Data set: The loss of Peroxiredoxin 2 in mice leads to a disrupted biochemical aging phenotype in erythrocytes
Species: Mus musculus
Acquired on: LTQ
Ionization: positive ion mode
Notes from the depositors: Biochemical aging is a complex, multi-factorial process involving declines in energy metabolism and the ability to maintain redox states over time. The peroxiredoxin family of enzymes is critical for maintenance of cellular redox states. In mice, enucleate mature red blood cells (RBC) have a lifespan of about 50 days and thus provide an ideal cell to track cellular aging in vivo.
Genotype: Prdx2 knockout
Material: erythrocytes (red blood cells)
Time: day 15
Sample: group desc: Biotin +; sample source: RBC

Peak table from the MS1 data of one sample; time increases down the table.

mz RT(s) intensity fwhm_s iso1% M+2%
437.2 241 6.1e3 2 - -
178.1 242 2.4e4 61 - -
555.5 243 3.6e4 2 - -
546.8 243 8.5e3 2 48 -
411.3 243 4.4e4 6 - -
321.2 243 9.9e3 13 - -
556.2 243 8.3e3 3 - -
254.1 244 3.7e4 2 - -
410.3 244 2.2e4 6 - -
268.1 244 1.7e4 4 - -
562.2 244 1.1e4 2 46 -
275.2 244 7.7e3 5 - -
564.4 244 7.3e3 2 33 -
411.7 244 4.8e4 29 - -
577.4 245 2.3e4 2 9 -
479.0 245 1.1e4 2 - -
584.3 245 8.5e3 3 - -
478.2 245 7.5e3 2 - -
334.3 245 6.2e3 3 - -
242.1 245 2.2e4 3 - -
585.2 245 8.3e3 3 - -
586.8 245 7.7e3 1 - -
498.9 245 6.6e3 2 - -
409.2 246 2.0e4 7 - -
387.5 246 6.5e3 3 - -
120.2 246 6.3e3 8 - -
356.1 246 3.8e4 2 33 20
812.1 246 1.6e4 8 - -
155.1 247 2.9e4 89 - -
599.4 247 2.0e4 1 - -
600.1 247 1.2e4 2 - -
590.8 247 7.4e3 2 - -
334.0 247 7.0e3 5 - -
414.1 248 9.1e3 3 - -
607.5 248 8.2e3 2 - -
606.3 248 7.4e3 2 - -
403.3 248 9.0e3 4 - -
386.3 248 8.0e3 3 - -
270.0 248 2.9e4 2 - -
148.3 248 2.7e4 75 - -
